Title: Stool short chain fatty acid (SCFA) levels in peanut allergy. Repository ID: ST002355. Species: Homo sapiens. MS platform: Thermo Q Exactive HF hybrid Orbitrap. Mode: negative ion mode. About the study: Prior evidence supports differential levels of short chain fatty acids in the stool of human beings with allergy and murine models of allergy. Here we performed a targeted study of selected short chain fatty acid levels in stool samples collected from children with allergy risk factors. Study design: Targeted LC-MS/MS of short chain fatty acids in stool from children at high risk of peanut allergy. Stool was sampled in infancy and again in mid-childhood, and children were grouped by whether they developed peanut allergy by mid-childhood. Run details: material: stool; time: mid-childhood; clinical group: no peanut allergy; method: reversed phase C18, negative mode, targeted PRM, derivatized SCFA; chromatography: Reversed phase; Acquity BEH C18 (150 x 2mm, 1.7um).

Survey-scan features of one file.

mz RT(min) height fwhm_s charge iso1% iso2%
174.8860 4.06 1.2e5 4 - - -
261.8504 4.06 1.1e5 5 - - -
255.8215 4.06 9.6e4 29 - - -
257.8186 4.06 8.7e4 29 - - -
216.8528 4.06 8.2e4 3 - - -
246.8858 4.06 8.1e4 4 - - -
338.8582 4.06 7.3e4 4 - - -
157.8617 4.06 6.5e4 12 - - -
232.9311 4.06 5.9e4 9 - - -
219.8617 4.06 5.5e4 18 - - -
261.8918 4.06 5.1e4 15 - - -
329.8379 4.06 5.1e4 5 - - -
201.9051 4.06 4.9e4 5 - - -
257.9184 4.06 4.7e4 12 - - -
406.8458 4.06 4.1e4 4 - - -
187.9408 4.06 4.0e4 11 - - -
159.8588 4.06 4.0e4 14 - - -
176.8830 4.06 3.1e4 5 - - -
320.8903 4.06 3.1e4 5 - - -
173.9250 4.07 1.6e5 5 - - -
203.9358 4.07 1.3e5 11 - - -
362.8749 4.07 6.7e4 11 - - -
263.8888 4.07 3.8e4 9 - - -
297.8265 4.07 3.6e4 4 - - -
218.8529 4.07 3.5e4 4 - - -
192.9278 4.08 8.5e5 9 1 3 40
262.9112 4.08 1.4e5 11 - - -
189.9305 4.08 1.3e5 8 - - -
182.8989 4.08 1.0e5 10 - - -
189.8697 4.08 7.2e4 17 - - -
198.8938 4.08 3.1e4 8 - - -
217.8647 4.09 3.1e5 23 - - -
299.9185 4.09 1.5e5 12 1 12 -
163.8962 4.09 1.1e5 6 - - -
309.8558 4.09 9.5e4 7 - - -
236.9258 4.09 5.2e4 43 - - -
311.8513 4.09 3.6e4 8 - - -
445.8305 4.09 3.1e4 8 - - -
213.8723 4.09 3.1e4 23 - - -
260.9158 4.09 3.9e5 10 - - -
328.9031 4.09 1.7e5 12 1 7 45
199.8986 4.09 6.5e4 22 - - -
209.9181 4.09 6.1e4 10 - - -
196.9209 4.09 4.7e4 7 - - -
324.8581 4.09 4.1e4 13 - - -
165.8931 4.09 3.7e4 6 - - -
184.8941 4.09 3.6e4 7 - - -
334.8798 4.09 3.3e4 10 - - -
177.8436 4.09 3.2e4 19 - - -
340.8589 4.09 3.2e4 5 - - -
208.9307 4.10 4.0e4 23 - - -
355.8612 4.10 3.3e4 8 - - -
277.9059 4.10 3.3e4 10 - - -
207.9302 4.10 1.5e6 35 1 4 -
250.8868 4.10 8.4e4 12 - - -
322.8861 4.10 7.0e4 10 - - -
377.8430 4.10 5.6e4 7 - - -
390.8737 4.10 3.9e4 10 - - -
335.8904 4.10 3.5e4 42 - - -
241.8818 4.11 7.7e4 42 - - -
247.9230 4.11 5.7e4 23 - - -
416.8459 4.11 4.4e4 9 - - -
241.8913 4.11 1.2e5 47 - - -
179.9351 4.11 1.0e5 21 - - -
275.8791 4.11 9.3e4 37 - - -
309.8695 4.11 3.7e4 34 - - -
297.9001 4.11 3.3e4 27 - - -
259.8156 4.11 3.2e4 15 - - -
342.8241 4.11 3.2e4 18 - - -
352.8530 4.12 1.8e5 26 - - -
205.9349 4.12 9.7e4 27 - - -
396.8904 4.12 6.5e4 12 - - -
318.8745 4.12 5.1e4 10 - - -
488.8277 4.12 3.2e4 16 - - -
179.8408 4.12 3.1e4 18 - - -
232.0027 4.12 1.9e5 5 1 8 -
239.9023 4.12 9.3e4 50 - - -
253.9545 4.12 4.2e4 35 - - -
203.8434 4.12 4.1e4 29 - - -
291.8831 4.12 3.4e4 21 - - -
358.8190 4.12 3.4e4 21 - - -
331.9318 4.13 4.7e4 52 - - -
281.9494 4.13 2.1e5 65 - - -
420.8405 4.13 7.9e4 22 - - -
224.9206 4.13 4.6e4 23 - - -
348.8582 4.13 4.4e4 10 - - -
324.8817 4.13 4.3e4 31 - - -
205.8388 4.14 6.0e5 34 - - -
207.8358 4.14 5.9e5 28 - - -
225.8965 4.14 3.7e5 51 - - -
197.9014 4.14 2.0e5 26 - - -
209.8328 4.14 1.9e5 28 - - -
227.8936 4.14 1.2e5 51 - - -
209.9259 4.14 7.6e4 49 - - -
265.8504 4.14 7.0e4 29 - - -
309.8789 4.14 7.0e4 45 - - -
267.8474 4.14 4.4e4 37 - - -
273.9178 4.14 3.8e4 22 - - -
359.8704 4.14 3.6e4 26 - - -
356.8299 4.14 3.2e4 19 - - -
303.9130 4.14 3.9e5 78 - - -
285.9080 4.14 2.7e5 62 - - -
236.9287 4.14 9.8e4 56 - - -
257.9130 4.14 7.0e4 31 - - -
252.9157 4.14 6.9e4 59 - - -
375.8772 4.14 3.4e4 41 - - -
343.9053 4.14 5.4e4 23 - - -
424.8176 4.14 3.4e4 13 - - -
275.9180 4.15 2.0e5 49 - - -
271.9206 4.15 8.9e4 47 - - -
371.9003 4.16 2.3e5 67 - - -
237.9295 4.16 3.8e4 48 - - -
233.9301 4.16 1.5e5 59 - - -
265.8893 4.16 6.0e4 39 - - -
421.8828 4.16 4.9e4 67 - - -
277.8761 4.16 3.6e4 38 - - -
343.8663 4.16 3.5e4 61 - - -
235.9436 4.18 4.2e4 46 - - -
292.9083 4.18 3.8e4 27 - - -
361.8716 4.20 6.9e4 46 - - -
365.8825 4.20 6.7e4 65 - - -
439.8877 4.23 5.5e4 66 - - -
319.1153 4.23 3.6e4 5 - - -
293.8843 4.25 4.3e4 50 - - -
238.9309 4.26 1.6e5 8 - - -
349.9368 4.27 5.2e4 67 - - -
154.8972 4.28 3.4e4 203 - - -
353.8953 4.31 1.1e5 67 - - -
433.8701 4.33 3.4e4 55 - - -
197.0422 4.38 6.7e4 82 - - -
238.9309 4.39 1.6e5 7 - - -
238.9309 4.45 1.6e5 3 - - -
192.9278 4.46 2.2e5 28 - - -
238.9309 4.52 1.5e5 3 - - -
215.0090 4.58 7.4e4 2 - - -
292.0683 4.59 7.2e4 4 1 15 -
470.2513 4.60 4.5e4 3 1 20 -
441.0121 4.71 1.0e5 3 1 15 91
238.9309 4.72 1.7e5 12 - - -
254.0968 4.72 4.5e4 4 - - -
251.0779 4.73 5.5e4 5 - - -
210.0511 4.74 1.6e5 4 - - -
229.9870 4.77 3.4e4 4 - - -
350.0754 5.04 3.3e4 5 - - -
360.1043 5.05 1.5e5 6 - - -
427.1463 5.08 4.7e4 3 1 16 -
321.0366 5.16 1.2e5 3 1 13 34
393.0360 5.16 8.2e4 4 1 17 -
360.9768 5.16 4.3e4 4 - - -
475.9877 5.16 3.9e4 3 - - -
263.0780 5.17 5.7e6 4 1 12 1
331.0654 5.17 6.0e5 4 1 13 -
299.0547 5.17 2.3e5 4 1 12 29
264.0755 5.17 8.5e4 4 1 10 -
361.0550 5.17 6.3e4 4 1 14 -
389.0241 5.17 5.9e4 3 - - -
348.0556 5.17 5.2e4 3 - - -
461.0234 5.17 4.3e4 4 1 18 -
326.0736 5.17 3.1e5 4 1 13 -
399.0527 5.18 1.6e5 4 1 20 -
408.0003 5.18 6.3e4 3 - - -
361.0455 5.18 4.8e4 4 - - -
467.0400 5.18 4.7e4 3 - - -
377.0708 5.18 3.9e4 3 - - -
197.9622 5.24 9.8e4 106 - - -
282.0726 5.28 4.4e4 3 - - -
294.1091 5.29 9.4e4 3 1 14 -
420.2723 5.31 8.5e4 3 - - -
331.1081 5.35 6.0e4 4 1 15 -
268.1126 5.36 1.7e5 4 1 11 -
265.0937 5.36 1.6e5 4 1 12 -
328.0893 5.37 5.9e4 3 - - -
290.0526 5.39 8.8e4 3 1 15 -
320.9576 5.46 6.2e4 5 - - -
224.0668 5.47 9.7e6 3 1 10 1
287.0628 5.47 6.8e5 4 1 10 -
292.0546 5.47 5.8e5 3 1 10 -
260.0438 5.47 5.5e5 3 1 10 36
360.0420 5.47 1.1e5 3 1 14 -
368.9893 5.47 8.1e4 3 - - -
322.0438 5.47 7.9e4 3 1 10 -
354.0249 5.47 6.1e4 3 1 11 -
321.9655 5.47 3.7e4 4 - - -
322.0347 5.47 3.4e4 3 - - -
449.1419 5.47 3.3e4 2 - - -
225.0639 5.47 1.1e5 3 - - -
338.0600 5.47 1.0e5 3 1 11 -
282.0257 5.47 5.0e4 3 - - -
436.9768 5.47 4.2e4 3 - - -
322.9554 5.47 4.1e4 5 - - -
248.0282 5.50 3.5e4 9 - - -
180.0403 5.53 1.3e6 9 1 8 1
216.0173 5.54 7.2e4 8 - - -
243.0364 5.55 1.4e5 7 - - -
238.0826 5.55 4.2e4 4 - - -
252.0619 5.58 2.7e5 4 1 11 -
320.0493 5.59 4.5e4 4 - - -
268.0934 5.63 1.1e5 3 1 13 -
270.1251 5.68 6.0e4 3 1 16 -
238.9309 5.69 1.9e5 58 - - -
